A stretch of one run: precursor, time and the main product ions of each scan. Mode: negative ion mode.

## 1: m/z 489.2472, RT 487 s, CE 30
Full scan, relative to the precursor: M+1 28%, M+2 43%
{"msms": [[59.014,25],[61.988,31],[80.917,23],[82.954,999],[84.951,75]]}

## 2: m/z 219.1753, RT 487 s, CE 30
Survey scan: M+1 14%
{"msms": [[59.014,400],[60.017,48],[61.018,13],[61.988,24],[91.916,9],[132.981,8],[174.992,178],[175.996,39],[178.985,19],[217.003,85],[219.175,999]]}

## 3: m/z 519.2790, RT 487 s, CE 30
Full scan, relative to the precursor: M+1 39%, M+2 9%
{"msms": [[61.988,38],[68.996,350],[112.986,999],[113.989,22],[154.947,37]]}

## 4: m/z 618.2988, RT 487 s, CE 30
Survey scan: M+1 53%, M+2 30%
{"msms": [[61.988,999],[226.987,71],[227.987,50],[228.984,50],[465.253,21],[466.254,49],[467.253,47],[556.304,25],[557.303,27]]}

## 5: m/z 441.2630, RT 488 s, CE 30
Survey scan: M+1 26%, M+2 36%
{"msms": [[59.014,824],[61.988,999],[91.918,484],[161.835,249],[217.002,381],[372.313,222],[374.821,288],[404.109,210]]}

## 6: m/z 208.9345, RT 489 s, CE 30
{"msms": [[59.014,94],[61.988,116],[79.957,37],[96.960,111],[124.991,999],[127.001,76],[143.051,20],[154.947,61],[167.020,184],[172.958,78],[207.012,196],[207.139,37]]}

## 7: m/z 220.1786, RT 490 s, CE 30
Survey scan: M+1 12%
{"msms": [[59.014,689],[60.017,48],[61.018,43],[61.988,141],[91.916,35],[174.992,46],[175.995,35],[176.997,49],[178.985,214],[218.006,34],[220.179,999]]}

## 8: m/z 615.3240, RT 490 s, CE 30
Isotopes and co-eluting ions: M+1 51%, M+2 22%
{"msms": [[59.014,34],[61.988,79],[208.976,115],[210.955,68],[217.003,22],[226.987,999],[227.987,172],[228.984,30],[244.997,57],[465.253,508],[466.255,189],[467.253,33],[539.273,33],[555.303,246],[556.304,123],[557.302,25]]}

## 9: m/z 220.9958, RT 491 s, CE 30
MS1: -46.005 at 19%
{"msms": [[59.014,283],[61.988,42],[141.017,72],[178.985,81],[219.175,999],[220.996,50]]}

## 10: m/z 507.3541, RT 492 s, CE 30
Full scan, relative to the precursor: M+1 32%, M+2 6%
{"msms": [[59.014,999],[61.988,71],[405.286,102],[406.290,34],[447.333,71],[448.336,32]]}

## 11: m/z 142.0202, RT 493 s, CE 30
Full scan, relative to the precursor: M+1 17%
{"msms": [[59.014,999],[60.017,30]]}

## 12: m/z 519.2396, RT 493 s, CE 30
{"msms": [[61.988,29],[68.996,364],[112.986,999],[154.947,43]]}

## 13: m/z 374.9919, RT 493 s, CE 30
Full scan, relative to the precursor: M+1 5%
{"msms": [[59.014,410],[61.988,91],[87.009,39],[174.992,159],[217.003,999],[218.006,90],[226.987,56],[232.924,21],[254.907,24],[274.881,91],[279.233,24],[292.891,64],[314.874,148],[315.872,34],[316.872,22],[374.992,37]]}

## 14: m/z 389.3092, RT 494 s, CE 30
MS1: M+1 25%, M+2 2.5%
{"msms": [[59.014,999],[60.017,21]]}

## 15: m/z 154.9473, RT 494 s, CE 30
{"msms": [[59.014,999],[73.029,21],[94.981,24],[95.050,30],[113.061,41],[154.947,480]]}

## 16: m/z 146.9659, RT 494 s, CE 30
{"msms": [[61.988,999]]}

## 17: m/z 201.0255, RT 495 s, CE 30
{"msms": [[59.014,999],[125.097,31],[157.035,69],[159.015,47],[160.977,23],[174.992,48],[199.170,60],[201.025,205]]}

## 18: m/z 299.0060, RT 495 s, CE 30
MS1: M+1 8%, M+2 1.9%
{"msms": [[59.014,613],[174.992,248],[217.003,999],[218.006,87],[297.153,77],[297.243,47],[297.280,33]]}

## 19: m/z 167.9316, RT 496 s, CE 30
{"msms": [[61.988,721],[76.970,124],[82.954,999],[84.951,101],[94.981,68],[125.097,126],[149.009,132],[150.989,62],[153.007,52],[166.051,41],[167.931,35]]}

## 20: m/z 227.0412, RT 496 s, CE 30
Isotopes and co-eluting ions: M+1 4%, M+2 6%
{"msms": [[59.014,999],[60.017,28],[167.020,45]]}

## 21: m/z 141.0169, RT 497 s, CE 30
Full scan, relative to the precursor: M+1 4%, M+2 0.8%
{"msms": [[59.014,999],[60.017,26]]}

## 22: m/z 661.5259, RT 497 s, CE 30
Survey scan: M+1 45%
{"msms": [[61.988,122],[255.199,29],[255.233,999],[256.236,152]]}

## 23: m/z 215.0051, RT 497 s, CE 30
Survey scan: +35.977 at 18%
{"msms": [[59.014,999],[132.982,26],[154.947,226],[172.958,25],[174.992,542],[213.149,21],[213.186,25],[215.008,43]]}

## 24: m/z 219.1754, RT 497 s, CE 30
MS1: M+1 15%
{"msms": [[59.014,621],[60.017,69],[61.018,16],[61.988,34],[91.918,13],[132.982,13],[174.992,205],[175.996,72],[178.985,35],[217.003,119],[219.175,999]]}

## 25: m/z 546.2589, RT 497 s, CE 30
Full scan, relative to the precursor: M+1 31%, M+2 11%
{"msms": [[59.014,90],[61.988,999],[141.017,92],[154.947,96],[155.947,32],[156.944,39],[463.278,32],[484.266,22],[485.266,20]]}

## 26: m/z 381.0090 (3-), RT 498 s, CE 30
{"msms": [[174.992,60],[217.003,999],[218.006,68],[283.264,126],[284.268,33],[297.152,25],[299.006,37],[299.259,27]]}

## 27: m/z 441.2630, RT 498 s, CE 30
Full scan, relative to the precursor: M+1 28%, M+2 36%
{"msms": [[59.014,934],[61.988,999],[91.918,580],[155.947,298],[193.865,343],[330.131,315]]}

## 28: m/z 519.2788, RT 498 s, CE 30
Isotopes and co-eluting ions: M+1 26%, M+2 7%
{"msms": [[61.988,26],[68.996,348],[112.986,999],[113.989,23],[154.947,30]]}

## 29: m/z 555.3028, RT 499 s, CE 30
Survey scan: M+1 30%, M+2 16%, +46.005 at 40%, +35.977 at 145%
{"msms": [[57.034,21],[59.014,179],[61.988,205],[91.917,29],[208.976,163],[209.975,28],[210.956,94],[226.987,999],[227.987,161],[228.985,37],[244.996,59],[255.233,27],[414.833,27],[447.242,49],[448.247,28],[465.253,511],[466.255,176],[467.251,24],[539.278,22],[555.302,107]]}

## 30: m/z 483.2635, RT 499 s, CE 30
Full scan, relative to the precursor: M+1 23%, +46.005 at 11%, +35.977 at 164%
{"msms": [[59.014,134],[61.988,215],[78.919,73],[141.017,22],[154.947,999],[155.947,96],[172.958,116],[465.255,37],[467.230,29],[483.263,78]]}

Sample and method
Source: Homo sapiens
Mass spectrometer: Thermo Q Exactive Orbitrap
Material: blood serum
Clinical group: healthy control
Treatment: ayahuasca
Sample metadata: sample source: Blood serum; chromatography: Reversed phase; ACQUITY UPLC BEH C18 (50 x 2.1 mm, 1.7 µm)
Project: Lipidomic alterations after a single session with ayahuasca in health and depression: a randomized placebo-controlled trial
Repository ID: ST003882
